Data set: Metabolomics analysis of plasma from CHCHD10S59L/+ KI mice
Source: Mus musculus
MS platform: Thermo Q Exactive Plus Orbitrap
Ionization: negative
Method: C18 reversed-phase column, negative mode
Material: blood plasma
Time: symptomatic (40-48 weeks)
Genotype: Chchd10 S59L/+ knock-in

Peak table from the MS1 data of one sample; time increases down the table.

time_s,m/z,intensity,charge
181,114.950,1.4e5,-
184,118.926,3.1e5,-
185,119.034,3.5e5,-
186,99.925,4.5e5,-
187,118.926,3.1e5,-
187,119.034,3.4e5,-
188,163.846,2.0e5,-
189,118.926,3.1e5,-
191,118.926,3.0e5,-
191,161.849,2.0e5,-
192,61.987,2.5e5,-
192,119.034,3.7e5,-
192,61.987,2.2e5,-
193,99.925,4.7e5,-
193,146.960,1.5e5,-
196,118.926,2.8e5,-
196,61.987,2.4e5,-
197,222.041,2.3e5,1
198,118.926,2.5e5,-
199,118.926,2.6e5,-
200,119.034,3.5e5,-
201,118.926,2.7e5,-
201,61.987,2.4e5,-
201,160.841,2.3e5,-
201,174.828,3.5e5,-
201,147.044,2.0e5,-
203,145.050,2.8e5,1
203,353.021,1.6e5,-
203,328.908,1.5e5,-
203,99.925,5.9e5,-
203,147.044,3.4e5,-
203,474.074,3.0e5,1
203,360.957,2.5e5,-
203,123.901,2.2e5,-
203,342.992,1.5e5,-
203,142.050,1.4e5,-
203,232.059,6.6e5,1
203,428.068,4.0e5,1
203,299.936,3.5e5,1
203,318.010,3.3e5,-
203,248.033,2.0e5,1
203,324.914,4.1e5,1
203,288.937,2.6e5,-
203,290.934,1.6e5,-
203,418.040,1.4e5,1
204,297.939,2.9e5,1
204,294.030,2.9e5,-
204,312.003,1.9e5,-
204,256.105,1.8e5,-
204,298.966,1.8e5,-
204,147.044,3.1e5,1
204,355.000,2.7e5,-
206,122.893,4.7e5,-
206,124.890,1.6e5,-
207,157.862,4.1e5,-
208,99.925,4.6e5,-
213,99.925,4.5e5,-
213,61.987,2.5e5,-
215,215.104,1.7e5,1
215,90.932,2.1e5,-
215,99.925,4.9e5,-
216,118.926,2.9e5,-
216,205.936,2.2e5,-
225,113.925,1.6e5,-
226,118.926,2.9e5,-
227,197.902,3.3e5,-
228,233.947,1.8e5,-
229,245.114,6.9e5,1
230,118.926,2.5e5,-
230,114.950,1.5e5,-
232,118.926,2.3e5,-
233,163.941,2.4e5,-
234,61.987,2.7e5,-
234,118.926,2.5e5,-
234,113.023,2.3e5,-
234,90.932,2.0e5,-
235,179.936,2.8e5,-
236,117.055,5.4e5,-
236,170.941,2.0e5,-
240,118.926,2.7e5,-
242,118.926,2.4e5,-
242,114.950,1.5e5,-
244,118.926,2.6e5,-
245,257.914,1.6e5,-
248,233.931,3.0e5,-
249,131.034,6.1e5,-
250,118.926,2.6e5,-
251,113.925,1.8e5,-
253,118.926,2.6e5,-
255,118.926,2.6e5,-
260,285.910,2.1e5,-
261,347.099,1.4e5,-
262,99.925,4.5e5,-
263,153.019,2.1e5,1
263,118.926,2.8e5,-
263,61.987,2.8e5,-
265,143.034,1.4e5,-
266,118.926,2.5e5,-
267,209.834,3.0e5,-
267,159.859,2.6e5,-
